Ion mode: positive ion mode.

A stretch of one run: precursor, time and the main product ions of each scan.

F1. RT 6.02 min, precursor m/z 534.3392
peak_mz = 133.0868, 144.0715, 155.0987, 167.0864, 175.1158, 177.1104, 199.1212, 204.7731, 283.1662, 353.1056, 378.3427, 397.1413, 413.2726, 445.0687, 468.9715, 493.1516, 523.6677, 526.2587, 531.3334, 531.8347, 532.3252, 534.3384
I(rel) = 62, 44, 99, 44, 45, 155, 55, 42, 45, 51, 75, 40, 51, 45, 47, 49, 45, 45, 138, 40, 72, 999

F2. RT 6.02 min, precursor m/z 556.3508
peak_mz = 84.0881, 99.9866, 100.0509, 109.0763, 133.0833, 155.0988, 177.1135, 199.1247, 221.1376, 222.1373, 227.1109, 243.1543, 290.2079, 296.2061, 361.1698, 388.7825, 400.9157, 427.9329, 433.1775, 553.3453, 554.4466, 556.3521
I(rel) = 67, 61, 67, 72, 152, 57, 107, 207, 63, 59, 63, 76, 59, 59, 57, 72, 76, 89, 70, 74, 59, 999

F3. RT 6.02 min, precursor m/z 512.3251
peak_mz = 83.0799, 85.1039, 89.0608, 133.0858, 155.1017, 177.1147, 191.0515, 199.1129, 221.1418, 224.0491, 243.1566, 251.1627, 293.1347, 315.1872, 339.0744, 355.2195, 417.1907, 469.3007, 476.4269, 509.2816, 509.3108, 512.3265
I(rel) = 81, 108, 111, 184, 89, 89, 92, 92, 89, 70, 81, 73, 92, 89, 73, 70, 81, 70, 84, 79, 125, 999

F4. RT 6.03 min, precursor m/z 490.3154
peak_mz = 80.0535, 111.1126, 133.0806, 167.1080, 221.1417, 243.1059, 252.1107, 276.1612, 289.2502, 293.1694, 298.1749, 303.1033, 319.0218, 321.1039, 356.1422, 371.2425, 381.2870, 395.1654, 401.1776, 420.2189, 488.3153, 490.3100
I(rel) = 145, 122, 89, 155, 258, 117, 136, 136, 117, 127, 202, 108, 84, 98, 103, 84, 84, 117, 94, 98, 141, 999

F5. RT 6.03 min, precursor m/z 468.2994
peak_mz = 89.0596, 99.1130, 117.0878, 124.0811, 131.1024, 133.0860, 134.0870, 166.0872, 199.1208, 219.1360, 221.1374, 233.0757, 251.0783, 273.1653, 277.1108, 287.2031, 307.2614, 409.0861, 441.7945, 448.9426, 465.7872, 468.2954
I(rel) = 78, 75, 87, 173, 75, 69, 92, 101, 144, 81, 95, 78, 81, 75, 87, 81, 75, 75, 95, 75, 87, 999

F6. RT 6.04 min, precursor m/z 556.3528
peak_mz = 85.0969, 89.0594, 121.0605, 121.0972, 124.0784, 188.1044, 193.0778, 200.9382, 201.1200, 225.1865, 243.1702, 251.0847, 328.2076, 431.2252, 450.2751, 461.2675, 461.7777, 466.2525, 536.3169, 539.2896, 554.3685, 556.3510
I(rel) = 60, 50, 69, 65, 63, 71, 58, 56, 56, 54, 50, 63, 48, 48, 65, 100, 71, 63, 48, 50, 138, 999

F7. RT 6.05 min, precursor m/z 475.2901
peak_mz = 89.0560, 133.0904, 134.0933, 135.0907, 155.0969, 177.1272, 184.1783, 207.0550, 227.1971, 239.2080, 277.0016, 278.2195, 296.1689, 369.6693, 392.1461, 409.1916, 433.1914, 445.0303, 455.1363, 472.7841, 473.3030, 475.2876
I(rel) = 48, 64, 66, 54, 54, 62, 50, 58, 130, 48, 50, 46, 52, 64, 48, 48, 126, 48, 54, 60, 122, 999

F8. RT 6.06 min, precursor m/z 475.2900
peak_mz = 80.0535, 89.0617, 109.1003, 227.2005, 228.1908, 261.1239, 282.1431, 283.1918, 333.1759, 346.1360, 348.1281, 408.7042, 429.3041, 451.2098, 452.5394, 454.1669, 456.3711, 472.2850, 472.7899, 473.3213, 473.3606, 475.2898
I(rel) = 80, 72, 59, 366, 67, 75, 72, 57, 57, 72, 75, 62, 85, 142, 98, 82, 57, 258, 59, 160, 72, 999

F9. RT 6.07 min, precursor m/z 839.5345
peak_mz = 184.0740, 219.1116, 227.2046, 286.9915, 397.1831, 398.9612, 425.1974, 426.0818, 477.2822, 481.2658, 490.2983, 534.3481, 616.3188, 618.2739, 634.8479, 643.9929, 645.0074, 759.7166, 805.3489, 835.6053, 837.5212, 839.5308
I(rel) = 25, 35, 31, 30, 35, 24, 25, 28, 29, 27, 29, 27, 28, 30, 27, 24, 27, 26, 29, 27, 40, 999

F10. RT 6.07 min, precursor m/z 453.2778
peak_mz = 127.0201, 133.0810, 134.0912, 144.0678, 163.0842, 177.1145, 195.0699, 203.1826, 214.9527, 227.2023, 228.2088, 251.0884, 253.1641, 297.1829, 311.1040, 376.0359, 392.2783, 406.1894, 421.2923, 433.7302, 450.7621, 453.2734
I(rel) = 57, 52, 38, 41, 44, 39, 44, 44, 38, 118, 38, 39, 46, 44, 38, 38, 41, 42, 41, 41, 99, 999

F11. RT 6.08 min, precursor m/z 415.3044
peak_mz = 107.0858, 109.0979, 137.0969, 156.9896, 175.1541, 259.0009, 265.1427, 283.2837, 295.2012, 299.1942, 299.3039, 307.1167, 337.2092, 341.1627, 367.1193, 379.1012, 395.3280, 413.0714, 415.3087
I(rel) = 51, 29, 73, 31, 56, 35, 44, 62, 35, 42, 56, 31, 33, 29, 38, 49, 40, 38, 999

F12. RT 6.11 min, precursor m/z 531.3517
peak_mz = 81.0691, 108.0906, 130.9621, 133.0819, 151.0969, 169.1890, 186.8826, 223.0960, 224.9777, 227.1337, 240.1185, 240.8872, 323.1774, 371.2519, 391.9943, 502.3293, 511.4110, 521.1732, 528.1509, 529.3401, 529.3704, 531.3496
I(rel) = 26, 23, 29, 24, 23, 20, 22, 25, 33, 27, 22, 23, 25, 28, 21, 27, 20, 21, 24, 25, 33, 999

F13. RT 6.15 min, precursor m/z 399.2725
peak_mz = 101.0742, 121.0632, 142.0956, 151.9797, 186.0304, 194.9348, 203.1201, 208.1045, 214.1584, 237.0351, 263.0706, 263.1509, 266.9432, 269.1718, 277.0351, 282.2777, 283.2663, 313.0999, 326.9939, 370.3456, 397.2923, 399.2697
I(rel) = 29, 24, 24, 24, 32, 51, 34, 28, 28, 25, 30, 37, 24, 24, 37, 146, 51, 34, 28, 26, 31, 999

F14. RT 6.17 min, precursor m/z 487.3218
peak_mz = 124.0788, 147.1170, 160.0124, 166.0902, 188.1024, 200.0286, 212.9174, 242.9778, 257.1417, 283.1730, 331.1458, 355.2467, 469.2751, 470.9224, 471.2863, 474.9357, 484.8494, 484.9542, 485.2894, 485.3450, 485.8024, 487.3230
I(rel) = 29, 30, 32, 30, 29, 43, 26, 28, 28, 33, 29, 29, 30, 27, 32, 28, 29, 27, 42, 219, 36, 999

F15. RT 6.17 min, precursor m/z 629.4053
peak_mz = 85.0991, 102.0693, 144.0770, 168.9483, 221.1487, 286.1834, 297.2228, 304.1003, 309.2028, 346.9713, 393.0838, 408.3460, 415.2666, 438.3111, 459.8917, 481.8024, 497.1824, 535.0631, 603.3967, 618.3982, 626.9160, 627.4026
I(rel) = 744, 581, 545, 599, 527, 527, 545, 527, 527, 545, 581, 545, 654, 781, 563, 654, 563, 509, 545, 618, 999, 545

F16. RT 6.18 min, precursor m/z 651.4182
peak_mz = 80.0513, 89.0589, 168.1055, 184.0742, 199.1243, 203.1177, 208.1221, 290.0669, 414.0708, 451.2071, 489.1505, 516.8176, 550.5740, 613.7357, 615.3765, 617.3452, 640.3986, 648.3958, 648.9321, 649.4487, 649.9116, 651.4147
I(rel) = 38, 79, 34, 39, 41, 46, 34, 34, 35, 34, 36, 50, 36, 38, 35, 39, 33, 69, 82, 281, 43, 999

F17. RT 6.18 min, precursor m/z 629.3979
peak_mz = 89.0584, 102.0667, 133.0766, 166.0942, 209.0493, 221.1402, 254.1458, 287.1811, 305.1638, 334.1974, 365.0766, 421.3151, 424.2210, 456.0557, 476.2533, 492.9925, 576.0742, 618.8945, 626.9255, 627.4266, 627.4819, 629.3999
I(rel) = 65, 38, 57, 38, 43, 42, 58, 49, 51, 42, 40, 42, 47, 56, 40, 47, 42, 69, 49, 101, 60, 999

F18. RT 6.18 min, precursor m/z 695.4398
peak_mz = 85.0984, 127.1471, 131.0856, 175.0966, 177.1128, 190.0340, 225.0807, 301.2195, 353.9650, 371.2416, 394.0565, 448.4837, 489.3195, 512.5202, 579.3094, 600.8635, 622.0396, 652.6576, 692.5237, 692.9480, 693.4721, 695.4362
I(rel) = 115, 75, 68, 88, 226, 83, 65, 65, 80, 63, 78, 75, 90, 75, 65, 78, 93, 78, 83, 216, 394, 999

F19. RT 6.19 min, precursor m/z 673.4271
peak_mz = 85.1013, 89.0566, 117.0888, 139.1468, 146.0936, 151.0400, 161.1144, 163.0219, 243.1547, 309.1872, 309.2474, 315.2854, 330.9395, 408.3249, 445.1568, 459.2810, 550.9984, 631.0510, 662.9432, 670.3709, 671.4206, 673.4224
I(rel) = 60, 38, 37, 32, 36, 44, 57, 38, 33, 47, 34, 32, 39, 51, 32, 32, 38, 33, 37, 44, 50, 999

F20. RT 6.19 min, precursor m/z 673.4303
peak_mz = 133.0841, 151.0054, 161.1193, 177.0882, 177.1100, 178.1176, 199.1281, 221.1366, 243.1557, 362.2269, 436.0438, 580.5819, 582.3586, 585.3104, 613.9704, 641.4168, 648.0756, 655.4235, 670.4124, 670.9412, 671.4479, 673.4276
I(rel) = 59, 27, 32, 40, 71, 34, 50, 39, 30, 27, 27, 28, 28, 27, 32, 35, 32, 40, 140, 87, 135, 999

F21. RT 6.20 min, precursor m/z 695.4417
peak_mz = 102.0674, 133.0776, 134.0883, 177.1076, 190.1098, 199.1183, 220.1426, 243.1475, 322.9121, 328.1856, 332.0914, 345.2154, 362.0924, 408.3272, 433.2050, 557.8222, 670.1681, 692.4189, 692.9024, 692.9578, 693.4780, 695.4404
I(rel) = 44, 33, 34, 58, 44, 67, 37, 70, 36, 33, 37, 33, 47, 34, 39, 39, 34, 51, 41, 74, 233, 999

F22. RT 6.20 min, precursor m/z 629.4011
peak_mz = 89.0611, 99.0838, 133.0845, 172.1246, 177.1113, 195.0996, 212.1303, 221.1348, 227.0653, 243.1537, 254.1447, 285.1709, 303.1078, 369.3272, 457.7685, 476.7837, 590.5939, 618.9255, 626.3950, 626.9226, 627.4194, 629.3983
I(rel) = 68, 36, 100, 32, 159, 31, 30, 55, 30, 39, 52, 41, 35, 31, 32, 53, 37, 44, 44, 90, 31, 999

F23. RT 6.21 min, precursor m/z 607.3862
peak_mz = 89.0574, 90.0625, 99.1163, 117.0865, 133.0843, 199.1242, 212.1371, 221.1332, 265.1586, 315.2830, 398.2456, 532.9043, 533.1394, 545.3846, 568.5851, 584.0487, 596.3964, 604.3796, 604.6530, 604.9060, 605.4133, 607.3869
I(rel) = 24, 28, 27, 26, 60, 35, 23, 48, 35, 29, 22, 29, 22, 27, 24, 22, 41, 104, 24, 124, 161, 999

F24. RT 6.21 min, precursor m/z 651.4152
peak_mz = 102.0671, 127.1474, 133.0869, 146.0950, 177.1132, 221.1432, 281.1768, 287.1734, 309.1879, 309.2846, 341.1814, 485.3529, 529.3382, 607.3926, 608.8825, 640.4197, 640.9231, 648.4058, 648.5800, 648.9304, 649.4451, 651.4116
I(rel) = 21, 23, 74, 24, 67, 23, 30, 26, 33, 24, 23, 23, 23, 29, 22, 54, 29, 51, 29, 62, 147, 999

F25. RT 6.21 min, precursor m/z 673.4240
peak_mz = 124.0778, 133.0814, 144.0787, 165.1070, 177.1094, 221.1340, 239.1374, 246.8711, 287.1812, 290.2326, 320.1752, 327.0921, 333.1753, 528.5666, 640.4418, 648.4194, 662.9260, 670.4241, 670.4551, 670.9498, 671.4389, 673.4236
I(rel) = 29, 58, 37, 24, 76, 77, 37, 29, 23, 24, 30, 27, 30, 29, 26, 39, 33, 26, 30, 80, 49, 999

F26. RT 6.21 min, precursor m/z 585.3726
peak_mz = 85.1008, 89.0571, 133.0879, 144.0773, 177.1097, 177.1351, 221.1407, 243.1529, 323.2451, 353.9963, 364.1292, 467.0005, 467.1764, 497.0607, 506.5506, 543.3464, 568.7742, 582.3458, 582.8674, 583.3437, 583.4094, 585.3707
I(rel) = 56, 152, 103, 53, 93, 36, 78, 98, 48, 40, 38, 41, 44, 38, 38, 43, 38, 53, 85, 43, 63, 999

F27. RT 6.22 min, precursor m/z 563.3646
peak_mz = 85.0862, 89.0595, 99.1187, 133.0865, 134.0914, 155.1004, 166.0879, 183.2083, 199.1252, 233.0666, 309.1873, 433.6729, 446.2187, 472.2816, 530.3965, 549.9930, 560.0185, 560.3494, 560.8492, 561.3660, 561.4014, 563.3582
I(rel) = 21, 58, 29, 55, 19, 55, 19, 19, 45, 20, 21, 24, 25, 22, 21, 23, 52, 52, 84, 46, 95, 999

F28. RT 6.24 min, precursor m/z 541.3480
peak_mz = 85.1017, 89.0573, 127.1461, 133.0900, 142.0921, 161.1142, 209.0537, 254.1401, 346.1931, 365.1749, 373.0750, 375.2073, 390.3130, 490.9521, 501.4302, 508.8426, 520.3759, 532.3845, 538.3433, 538.8711, 539.3719, 541.3453
I(rel) = 64, 81, 25, 90, 25, 25, 18, 26, 21, 28, 21, 21, 25, 22, 23, 21, 20, 21, 98, 19, 54, 999

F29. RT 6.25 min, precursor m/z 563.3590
peak_mz = 85.1060, 87.0419, 89.0587, 124.0718, 125.1329, 133.0883, 177.1145, 213.1130, 221.1536, 301.2192, 323.2320, 327.2844, 357.2604, 417.2490, 433.1916, 472.7844, 519.3414, 552.8695, 560.3481, 560.8675, 561.3889, 563.3593
I(rel) = 29, 33, 66, 28, 21, 50, 56, 16, 32, 29, 20, 15, 23, 18, 16, 15, 16, 50, 34, 63, 102, 999

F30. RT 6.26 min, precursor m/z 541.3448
peak_mz = 85.1011, 89.0574, 133.0853, 144.0769, 177.1115, 178.1157, 196.0852, 199.1232, 210.1178, 221.1388, 235.0035, 310.2406, 404.0835, 450.2641, 474.3007, 483.9193, 522.3727, 530.8547, 538.3375, 538.8668, 539.3422, 541.3470
I(rel) = 39, 74, 135, 27, 94, 36, 38, 79, 37, 114, 28, 29, 28, 28, 33, 28, 41, 45, 57, 28, 74, 999

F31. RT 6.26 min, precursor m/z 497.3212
peak_mz = 86.0930, 87.0432, 89.0584, 102.0681, 133.0877, 177.1133, 225.0286, 225.1344, 233.0694, 243.1547, 282.2664, 283.2725, 301.2087, 343.3343, 381.1697, 435.8121, 460.2656, 482.5615, 486.3276, 494.3120, 494.8102, 497.3192
I(rel) = 27, 38, 49, 45, 160, 67, 33, 31, 35, 43, 32, 33, 54, 82, 31, 31, 29, 28, 31, 33, 78, 999

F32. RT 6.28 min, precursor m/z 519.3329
peak_mz = 89.0569, 107.0666, 133.0861, 161.9490, 166.0884, 177.1108, 189.1172, 199.1281, 210.1148, 215.0515, 221.1519, 297.0635, 344.0058, 351.2118, 353.2210, 365.3108, 367.2610, 467.9346, 516.3214, 516.8212, 517.3690, 519.3344
I(rel) = 46, 23, 117, 19, 25, 60, 29, 45, 27, 18, 24, 18, 19, 19, 25, 18, 21, 19, 68, 50, 58, 999

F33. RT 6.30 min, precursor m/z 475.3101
peak_mz = 80.0543, 89.0570, 97.0985, 127.1473, 131.0714, 133.0833, 155.0900, 177.1121, 221.1361, 243.1644, 275.0793, 276.9221, 310.1530, 367.2566, 444.3537, 444.3935, 455.2932, 464.8085, 472.7934, 473.3058, 473.3423, 475.3052
I(rel) = 29, 66, 26, 40, 36, 35, 55, 103, 78, 49, 30, 25, 35, 29, 31, 26, 26, 31, 76, 52, 77, 999

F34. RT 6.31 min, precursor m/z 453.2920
peak_mz = 89.0590, 130.1005, 131.0752, 133.0829, 147.0390, 159.0027, 167.1458, 177.1103, 199.1276, 205.0876, 215.1167, 313.0493, 323.2268, 323.7293, 368.3229, 393.1996, 395.3239, 442.3114, 450.2876, 450.7821, 451.2761, 453.2902
I(rel) = 84, 22, 36, 97, 21, 27, 24, 91, 46, 23, 21, 26, 21, 22, 37, 28, 32, 22, 62, 91, 41, 999

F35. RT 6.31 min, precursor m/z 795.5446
peak_mz = 89.0582, 115.0736, 145.1052, 216.9200, 349.8868, 394.2686, 407.3221, 454.2663, 518.1916, 531.9708, 619.9312, 624.1736, 643.1866, 684.4669, 702.8339, 711.7755, 722.4638, 761.5095, 764.2976, 782.2747, 793.5202, 795.5449
I(rel) = 14, 14, 17, 12, 11, 12, 14, 15, 11, 11, 16, 18, 15, 13, 11, 12, 16, 12, 15, 11, 53, 999

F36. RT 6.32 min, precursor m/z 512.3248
peak_mz = 85.1019, 89.0553, 117.0928, 128.9198, 144.0807, 157.0078, 175.0848, 210.1189, 251.0850, 289.1658, 318.2407, 354.1831, 418.2628, 418.7256, 433.1113, 443.4696, 475.8116, 501.3368, 509.8091, 510.3236, 510.4194, 512.3203
I(rel) = 51, 43, 48, 42, 50, 38, 45, 67, 48, 51, 46, 45, 51, 38, 38, 49, 43, 44, 45, 56, 72, 999

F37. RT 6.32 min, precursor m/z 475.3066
peak_mz = 85.1020, 89.0586, 113.1332, 124.0792, 133.0860, 155.1006, 177.1166, 188.1036, 199.1250, 221.1394, 373.2190, 374.2281, 454.2653, 456.2713, 459.9139, 464.3185, 464.8121, 472.2974, 472.8070, 473.2987, 473.3423, 475.3070
I(rel) = 30, 69, 40, 28, 161, 50, 46, 20, 33, 21, 17, 17, 26, 16, 17, 32, 30, 57, 46, 26, 70, 999

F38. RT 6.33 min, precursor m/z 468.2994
peak_mz = 99.1150, 133.0846, 155.0800, 155.1019, 163.0301, 166.0921, 168.1092, 173.0941, 177.1089, 188.1014, 199.0923, 222.0441, 282.2867, 301.0479, 347.1331, 347.1812, 370.7420, 419.0566, 465.2977, 465.3712, 465.8024, 468.2972
I(rel) = 49, 45, 30, 29, 29, 52, 30, 36, 83, 37, 33, 36, 29, 33, 33, 33, 54, 31, 76, 31, 55, 999

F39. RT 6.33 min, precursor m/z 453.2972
peak_mz = 124.0833, 133.0834, 144.0778, 152.9569, 160.0439, 162.0435, 166.0896, 177.1097, 199.0888, 199.1232, 216.0920, 219.1083, 230.1404, 267.9180, 287.6875, 355.2377, 393.2992, 429.0994, 429.5285, 450.7871, 451.2780, 453.2927
I(rel) = 28, 58, 22, 22, 26, 23, 26, 110, 31, 69, 28, 22, 22, 28, 43, 22, 23, 23, 28, 82, 28, 999

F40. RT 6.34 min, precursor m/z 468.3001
peak_mz = 85.0265, 85.0994, 89.0580, 133.0853, 134.0929, 155.1009, 177.1098, 217.0922, 221.1416, 233.0480, 254.1446, 283.1786, 373.2184, 403.1797, 443.2260, 457.7870, 465.2899, 465.4070, 465.7868, 466.3639, 466.4161, 468.2979
I(rel) = 16, 28, 79, 55, 16, 25, 27, 25, 59, 18, 16, 17, 25, 19, 22, 16, 90, 37, 64, 18, 39, 999

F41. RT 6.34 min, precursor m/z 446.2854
peak_mz = 89.0573, 133.0862, 151.0956, 155.0986, 210.1178, 234.1711, 257.2475, 259.1596, 277.0980, 285.0470, 290.0886, 316.2204, 325.3382, 353.1980, 377.8530, 385.2050, 421.2079, 426.1738, 443.3276, 444.2828, 444.3359, 446.2831
I(rel) = 52, 68, 17, 36, 23, 20, 30, 22, 19, 20, 18, 20, 19, 21, 22, 25, 20, 20, 134, 31, 80, 999

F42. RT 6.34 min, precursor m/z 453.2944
peak_mz = 85.0992, 89.0582, 102.0604, 127.0368, 144.0832, 177.1083, 192.0980, 199.1226, 209.1379, 221.1448, 232.1298, 251.0792, 265.1603, 271.2107, 277.1021, 283.1743, 310.3002, 424.8073, 429.7760, 450.7947, 451.2803, 453.2920
I(rel) = 60, 33, 28, 31, 30, 102, 31, 75, 28, 38, 30, 41, 42, 32, 44, 33, 33, 29, 32, 75, 57, 999

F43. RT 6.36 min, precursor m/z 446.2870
peak_mz = 80.0536, 89.0593, 133.0847, 146.0931, 177.1257, 183.0722, 197.1380, 221.1358, 262.1244, 360.7322, 363.2716, 378.7554, 398.2659, 400.1941, 409.2061, 427.3632, 439.2039, 443.2691, 443.3351, 444.3355, 444.7855, 446.2868
I(rel) = 28, 87, 85, 34, 35, 28, 27, 37, 32, 27, 27, 35, 28, 27, 27, 35, 34, 56, 293, 234, 33, 999

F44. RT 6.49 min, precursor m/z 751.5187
peak_mz = 390.3103, 751.5184
I(rel) = 20, 999

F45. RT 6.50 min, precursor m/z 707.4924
peak_mz = 341.2683, 707.4914
I(rel) = 10, 999

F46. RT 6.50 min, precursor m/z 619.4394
peak_mz = 245.9368, 246.9234, 247.9338, 265.9446, 267.9425, 269.9351, 274.9310, 287.9482, 289.9447, 331.9526, 349.9663, 351.9607, 373.9666, 393.9714, 413.9764, 415.9708, 455.9880, 475.9944, 477.9906, 540.0057, 558.0185, 619.4388
I(rel) = 41, 16, 18, 13, 16, 15, 29, 22, 25, 18, 14, 23, 14, 28, 21, 13, 21, 29, 38, 97, 30, 999

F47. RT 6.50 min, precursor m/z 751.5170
peak_mz = 390.3077, 751.5183
I(rel) = 12, 999

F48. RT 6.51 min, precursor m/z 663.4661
peak_mz = 663.4660
I(rel) = 999

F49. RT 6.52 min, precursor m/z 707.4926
peak_mz = 707.4915
I(rel) = 999

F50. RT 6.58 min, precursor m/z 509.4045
peak_mz = 85.1000, 89.0594, 90.0614, 117.0934, 127.1496, 133.0849, 134.0929, 161.1148, 177.1120, 209.1682, 221.1390, 227.2335, 237.1614, 239.1491, 254.1871, 265.1582, 271.2656, 283.1729, 315.2986, 327.2013, 328.2120, 509.4077
I(rel) = 190, 781, 62, 104, 70, 801, 84, 55, 526, 56, 225, 149, 170, 177, 114, 78, 159, 148, 58, 999, 59, 881

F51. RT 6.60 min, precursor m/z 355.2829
peak_mz = 105.0707, 123.1154, 139.1263, 143.9314, 239.2147, 262.1032, 274.1870, 275.1358, 282.2764, 309.3260, 310.3200, 311.1834, 325.3250, 331.3044, 333.3154, 352.8834, 353.0210, 353.2756, 353.3542, 355.2815
I(rel) = 10, 10, 20, 10, 13, 9, 9, 12, 10, 10, 21, 9, 10, 20, 10, 10, 10, 14, 440, 999

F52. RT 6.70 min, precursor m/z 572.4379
peak_mz = 89.0603, 133.0873, 177.1098, 222.1682, 231.1377, 327.1989, 367.2624, 381.2501, 384.7711, 388.2864, 388.7880, 389.2903, 389.7927, 397.1782, 397.2894, 397.7891, 407.2598, 425.2751, 492.6649, 553.4308, 570.4589, 572.4371
I(rel) = 24, 50, 25, 22, 24, 31, 26, 21, 22, 999, 420, 86, 20, 23, 151, 69, 23, 54, 21, 116, 142, 434

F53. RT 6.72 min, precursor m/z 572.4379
peak_mz = 85.1037, 133.0870, 144.0770, 177.1107, 282.2794, 319.1690, 338.2319, 371.2300, 381.2475, 381.3604, 388.2848, 388.7866, 389.2866, 390.2846, 407.2580, 425.2724, 492.4180, 553.4332, 553.5194, 570.3721, 570.4550, 572.4338
I(rel) = 27, 113, 33, 43, 44, 27, 38, 85, 71, 41, 999, 639, 181, 37, 66, 66, 28, 89, 29, 55, 147, 414

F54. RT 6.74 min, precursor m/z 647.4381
peak_mz = 145.0669, 205.0834, 286.9230, 297.2095, 357.2559, 369.3108, 391.2892, 396.2683, 425.1533, 452.2162, 460.3405, 461.2236, 467.8074, 486.3293, 522.6653, 547.2770, 609.4295, 623.0535, 633.4258, 644.0159, 644.4971, 647.4366
I(rel) = 50, 39, 61, 59, 46, 84, 110, 46, 57, 41, 55, 61, 52, 53, 71, 48, 41, 57, 55, 82, 66, 999

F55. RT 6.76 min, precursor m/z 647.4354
peak_mz = 143.0482, 156.9888, 187.9855, 271.1937, 275.1065, 279.2313, 391.2633, 391.3236, 401.0635, 438.3542, 441.3422, 484.2997, 492.6032, 549.3006, 561.1380, 606.9175, 614.8781, 643.9125, 644.0119, 645.0156, 645.4161, 647.4317
I(rel) = 38, 40, 40, 42, 42, 48, 64, 44, 52, 46, 46, 46, 42, 48, 44, 52, 48, 44, 108, 56, 40, 999

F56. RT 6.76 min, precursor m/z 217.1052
peak_mz = 151.9384, 175.9969, 205.2045, 217.1046
I(rel) = 43, 56, 87, 999

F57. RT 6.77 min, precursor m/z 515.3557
peak_mz = 139.0742, 141.1709, 142.1460, 163.0048, 169.0461, 173.0626, 255.1360, 255.8447, 288.9419, 355.2131, 370.3187, 397.9055, 425.2740, 455.1411, 456.3475, 471.2765, 475.3046, 476.2954, 512.3220, 512.4631, 513.3409, 515.3600
I(rel) = 69, 70, 50, 41, 37, 54, 41, 78, 63, 48, 48, 41, 83, 57, 50, 39, 52, 41, 80, 39, 70, 999

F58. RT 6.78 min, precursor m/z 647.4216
peak_mz = 79.0534, 99.9854, 208.0569, 239.0882, 243.1185, 245.1369, 272.1749, 280.2294, 292.9442, 305.0252, 384.6609, 388.2503, 395.2260, 409.2998, 429.4815, 466.0165, 519.2510, 545.3279, 570.3932, 614.4173, 644.0267, 645.4571
I(rel) = 482, 431, 517, 465, 362, 482, 327, 344, 482, 379, 344, 396, 362, 396, 379, 379, 413, 448, 482, 362, 999, 413

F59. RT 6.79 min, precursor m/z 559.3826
peak_mz = 113.0692, 195.1056, 217.1427, 247.1420, 252.1667, 264.2018, 271.0776, 271.9995, 285.1106, 296.1613, 311.2594, 312.7136, 397.0184, 447.3092, 463.1454, 470.2144, 511.3379, 520.2120, 524.3100, 540.3497, 557.3788, 559.3849
I(rel) = 46, 42, 41, 68, 70, 41, 42, 65, 57, 41, 31, 53, 44, 41, 41, 35, 41, 33, 42, 39, 42, 999

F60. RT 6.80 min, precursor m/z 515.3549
peak_mz = 223.0279, 282.2761, 296.8115, 300.8979, 335.9996, 374.6915, 418.0863, 426.3685, 475.2935, 482.6888, 498.2918, 501.7314, 508.7987, 510.6638, 511.0037, 512.4919, 515.3587
I(rel) = 33, 45, 42, 31, 42, 53, 40, 33, 38, 31, 35, 53, 42, 47, 35, 35, 999

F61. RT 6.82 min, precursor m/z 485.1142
peak_mz = 85.1000, 107.0831, 163.1088, 171.1287, 177.1021, 233.0627, 233.1319, 283.1701, 286.0306, 300.9411, 311.1869, 326.3372, 373.2204, 375.0381, 425.1760, 441.3438, 465.3809, 466.3874, 481.3656, 482.3088, 482.8149, 485.1111
I(rel) = 90, 94, 122, 110, 106, 102, 118, 196, 94, 118, 106, 135, 102, 139, 118, 94, 298, 139, 90, 184, 465, 999

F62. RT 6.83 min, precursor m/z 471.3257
peak_mz = 87.0455, 144.0646, 168.9035, 177.1617, 203.0194, 249.1681, 251.0458, 252.1294, 282.2852, 306.8734, 307.1054, 394.3621, 411.0191, 411.0816, 415.1396, 419.2327, 424.2240, 442.2422, 444.2247, 446.7648, 469.3163, 471.3313
I(rel) = 38, 27, 27, 50, 34, 38, 27, 28, 47, 27, 34, 27, 31, 39, 28, 31, 27, 28, 41, 41, 28, 999

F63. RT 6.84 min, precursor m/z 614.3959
peak_mz = 102.0686, 133.0859, 183.1365, 215.1070, 217.1933, 221.1430, 246.9535, 265.1527, 266.2532, 355.2872, 406.2623, 481.3278, 508.1245, 543.3802, 549.0280, 552.2523, 577.2499, 589.2560, 590.2924, 602.0330, 606.3152, 614.3916
I(rel) = 79, 108, 73, 79, 76, 76, 76, 82, 86, 76, 79, 79, 79, 82, 76, 76, 95, 73, 114, 127, 89, 999
